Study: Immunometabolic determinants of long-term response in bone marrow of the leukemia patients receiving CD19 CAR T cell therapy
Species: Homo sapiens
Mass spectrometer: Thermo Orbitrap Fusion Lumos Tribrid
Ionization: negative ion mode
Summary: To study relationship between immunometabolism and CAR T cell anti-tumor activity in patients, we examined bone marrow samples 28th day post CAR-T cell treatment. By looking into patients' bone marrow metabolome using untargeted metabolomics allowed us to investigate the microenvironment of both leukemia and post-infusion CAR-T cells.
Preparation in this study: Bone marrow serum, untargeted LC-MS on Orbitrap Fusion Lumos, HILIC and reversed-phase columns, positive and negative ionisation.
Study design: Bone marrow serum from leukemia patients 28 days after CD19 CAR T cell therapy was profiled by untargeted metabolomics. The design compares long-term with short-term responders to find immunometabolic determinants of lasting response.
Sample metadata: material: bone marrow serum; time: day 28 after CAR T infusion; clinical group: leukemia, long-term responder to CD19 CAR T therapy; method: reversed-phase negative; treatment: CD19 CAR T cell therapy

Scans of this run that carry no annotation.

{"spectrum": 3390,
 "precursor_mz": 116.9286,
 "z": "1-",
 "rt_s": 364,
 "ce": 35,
 "masses": [71.0498,73.0291,99.9252,116.9279],
 "heights": [315,927,10000,6006]}

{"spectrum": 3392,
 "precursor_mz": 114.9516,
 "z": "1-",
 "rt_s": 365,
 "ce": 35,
 "masses": [41.9981,44.9860,44.9977,47.0020,54.0361,63.0042,68.9953,71.0134,97.9308,108.8426,108.8817,114.9510],
 "heights": [1696,690,2893,2040,720,696,4504,1015,6807,703,767,10000]}

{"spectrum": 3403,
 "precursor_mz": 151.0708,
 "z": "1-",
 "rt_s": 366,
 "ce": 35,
 "masses": [44.9978,63.0029,80.9266,81.9062,86.0509,88.0665,93.0341,94.9106,106.0770,107.0497,148.9967,151.0703],
 "heights": [726,398,474,410,3682,10000,468,392,6758,398,420,1016]}

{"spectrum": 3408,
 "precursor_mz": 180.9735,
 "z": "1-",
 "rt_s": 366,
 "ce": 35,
 "masses": [44.9977,49.0035,68.9953,68.9974,90.9040,92.9194,92.9933,112.9850,136.9829],
 "heights": [10000,2634,648,255,348,1564,4238,389,1677]}

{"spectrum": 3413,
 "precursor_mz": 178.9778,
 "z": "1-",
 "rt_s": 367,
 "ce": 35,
 "masses": [44.9978,47.0078,58.0152,58.9713,59.0135,66.0778,68.9954,83.9166,84.9903,90.9976,92.9952,94.9927,134.9873,136.0384],
 "heights": [10000,2137,275,257,418,282,443,305,589,3435,1165,349,2412,279]}

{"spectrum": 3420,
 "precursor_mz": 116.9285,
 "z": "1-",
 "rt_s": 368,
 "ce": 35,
 "masses": [71.0498,73.0290,99.9252,116.9279],
 "heights": [313,836,10000,5698]}

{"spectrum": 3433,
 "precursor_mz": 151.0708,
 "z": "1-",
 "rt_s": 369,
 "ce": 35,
 "masses": [44.9978,86.0508,88.0665,106.0770,151.0700],
 "heights": [659,3792,10000,7070,1110]}

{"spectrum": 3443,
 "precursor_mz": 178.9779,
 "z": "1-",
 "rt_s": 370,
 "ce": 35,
 "masses": [42.0334,44.9977,47.0078,59.0135,68.9953,69.9063,83.0816,84.9902,90.9242,90.9976,91.9723,92.9953,134.9873,135.0039],
 "heights": [232,10000,1957,405,607,271,261,621,302,3247,230,956,2013,306]}

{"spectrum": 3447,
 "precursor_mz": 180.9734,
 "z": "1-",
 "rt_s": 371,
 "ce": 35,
 "masses": [44.9977,49.0035,68.9953,90.9039,92.9194,92.9933,112.9850,136.9829],
 "heights": [10000,2688,559,405,1725,4421,600,1453]}

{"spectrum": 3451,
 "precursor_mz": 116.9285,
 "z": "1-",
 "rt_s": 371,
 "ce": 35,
 "masses": [71.0498,73.0290,99.9252,116.9279],
 "heights": [246,814,10000,5977]}

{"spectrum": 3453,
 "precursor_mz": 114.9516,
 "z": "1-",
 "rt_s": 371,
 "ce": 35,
 "masses": [41.9982,43.0186,44.9978,47.0020,62.0527,68.9953,97.9308,114.9510],
 "heights": [1599,807,3323,3196,819,5688,7261,10000]}

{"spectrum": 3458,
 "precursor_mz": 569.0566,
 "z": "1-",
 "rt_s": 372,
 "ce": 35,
 "masses": [96.9861,117.0011,120.0121,123.9967,141.9937,163.0076,209.0356,225.9978,238.0165,247.0151,253.0254,261.0052,335.0324,448.0356],
 "heights": [775,1198,903,1567,10000,737,2390,898,897,1143,9497,1946,759,1925]}

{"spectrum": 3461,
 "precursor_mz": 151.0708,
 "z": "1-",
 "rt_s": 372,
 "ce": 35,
 "masses": [41.0030,43.9881,44.9978,45.9981,60.8899,86.0509,88.0665,95.9070,106.0770,124.8951,151.0701],
 "heights": [432,311,588,297,335,4102,10000,345,7070,311,900]}

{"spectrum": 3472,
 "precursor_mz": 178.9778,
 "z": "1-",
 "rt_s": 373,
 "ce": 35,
 "masses": [44.9977,47.0078,49.0039,68.9953,84.9903,90.9243,90.9976,92.9952,93.0908,108.9901,134.9873,154.8720,162.9381,165.0419],
 "heights": [10000,1937,283,711,384,345,3948,1105,278,343,1917,292,307,268]}

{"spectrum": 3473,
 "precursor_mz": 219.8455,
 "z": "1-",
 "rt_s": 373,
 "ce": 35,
 "masses": [55.8997,56.0638,59.0135,80.0575,97.0441,116.0763,129.8666,149.8152,198.9755,212.7667,219.8451],
 "heights": [2705,2837,3606,2460,2668,2832,10000,3474,2563,2988,3916]}

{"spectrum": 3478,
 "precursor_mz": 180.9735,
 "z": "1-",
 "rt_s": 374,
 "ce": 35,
 "masses": [44.9977,49.0035,68.9953,90.9039,92.9195,92.9933,112.9850,136.9829],
 "heights": [10000,2482,697,333,1860,4253,639,1787]}

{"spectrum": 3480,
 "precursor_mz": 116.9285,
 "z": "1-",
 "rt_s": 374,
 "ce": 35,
 "masses": [71.0498,73.0291,99.9252,116.9279],
 "heights": [300,804,10000,5547]}

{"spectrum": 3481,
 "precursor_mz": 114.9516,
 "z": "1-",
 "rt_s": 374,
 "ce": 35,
 "masses": [41.9981,44.9977,47.0020,68.9953,79.9614,97.9308,114.9510],
 "heights": [1462,2217,1973,3943,714,8003,10000]}

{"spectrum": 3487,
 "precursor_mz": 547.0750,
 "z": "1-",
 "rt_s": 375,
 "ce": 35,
 "masses": [76.0532,89.0473,120.0119,123.9971,182.0274,185.0786,226.0177,301.8034,382.0630,432.8371],
 "heights": [2891,3193,10000,6519,9282,3286,4353,3450,9648,3311]}

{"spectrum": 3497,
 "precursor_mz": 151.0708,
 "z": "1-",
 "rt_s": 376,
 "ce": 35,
 "masses": [44.9978,63.0029,66.9107,81.0340,86.0509,88.0665,106.0770,106.8648,151.0701],
 "heights": [580,362,322,318,3853,10000,6401,345,684]}

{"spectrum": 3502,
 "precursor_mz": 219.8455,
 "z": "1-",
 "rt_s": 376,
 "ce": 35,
 "masses": [49.0314,51.0261,59.0136,129.8668,130.8743,134.0445,213.8239],
 "heights": [1788,1981,2834,10000,2856,2279,1969]}

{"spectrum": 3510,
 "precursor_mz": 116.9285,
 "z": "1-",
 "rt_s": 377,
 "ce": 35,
 "masses": [71.0498,73.0290,99.9252,116.9279],
 "heights": [270,687,10000,6118]}

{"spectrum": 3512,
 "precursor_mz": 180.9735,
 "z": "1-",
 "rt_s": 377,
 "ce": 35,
 "masses": [44.9978,49.0035,68.9953,68.9974,90.9040,92.9195,92.9933,112.9851,136.9830],
 "heights": [10000,2581,653,276,244,1592,3994,617,1825]}

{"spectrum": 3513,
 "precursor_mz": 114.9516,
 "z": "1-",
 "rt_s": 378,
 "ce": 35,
 "masses": [41.9982,42.9888,44.9977,47.0020,51.0622,68.9953,71.0135,97.9308,114.9510],
 "heights": [891,577,2283,2590,627,4099,794,7153,10000]}

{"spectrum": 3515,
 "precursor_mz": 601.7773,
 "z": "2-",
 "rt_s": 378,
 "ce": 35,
 "masses": [131.0823,166.0618,173.1039,184.0723,202.0829,241.0938,491.2249,500.2303,554.2675,583.7635,592.7699,593.2711,601.7750,983.4551],
 "heights": [349,2164,376,3008,1083,384,920,341,576,285,2615,563,10000,544]}

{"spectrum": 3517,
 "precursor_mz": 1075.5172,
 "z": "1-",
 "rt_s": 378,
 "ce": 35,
 "masses": [96.0089,131.0815,173.1030,236.1642,241.0931,329.6657,398.1641,407.3268,554.2665,582.4402,744.6447,966.7869,1067.9709,1075.5093],
 "heights": [3904,3682,4910,3203,7339,3716,3843,3894,10000,3608,3689,4282,4746,9634]}

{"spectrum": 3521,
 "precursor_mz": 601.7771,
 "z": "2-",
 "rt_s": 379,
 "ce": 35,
 "masses": [131.0822,166.0618,167.0652,173.1040,184.0723,185.0757,202.0829,241.0938,491.7266,554.2679,593.2722,593.7732,603.2797,984.4597],
 "heights": [1473,7054,1261,1387,10000,1840,3854,1434,2689,1333,9216,3903,1547,1546]}

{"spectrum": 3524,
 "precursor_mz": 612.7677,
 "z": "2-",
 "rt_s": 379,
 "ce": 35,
 "masses": [96.0088,166.0618,178.2982,184.0722,202.0828,224.0648,511.2207,519.2284,554.2676,576.2494,603.7607,604.2615,612.7653,1005.4348],
 "heights": [217,1254,334,1901,1016,423,178,263,211,1077,1967,392,10000,297]}

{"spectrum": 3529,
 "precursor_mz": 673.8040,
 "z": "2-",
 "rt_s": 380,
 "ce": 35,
 "masses": [127.0510,128.0350,166.0619,184.0724,241.0939,298.1154,346.1362,491.2253,554.2682,655.7922,664.7978,665.2986,673.8024,983.4569],
 "heights": [186,231,353,1395,424,363,512,236,340,215,1572,734,10000,395]}

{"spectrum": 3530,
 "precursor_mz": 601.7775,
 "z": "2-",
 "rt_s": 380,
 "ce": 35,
 "masses": [131.0820,166.0614,167.0647,173.1033,178.2940,184.0720,185.0755,202.0825,241.0933,492.7304,593.7726,594.2745,603.2798,985.4644],
 "heights": [877,5064,904,1112,2848,6757,1755,2366,1022,894,5942,1797,10000,1295]}
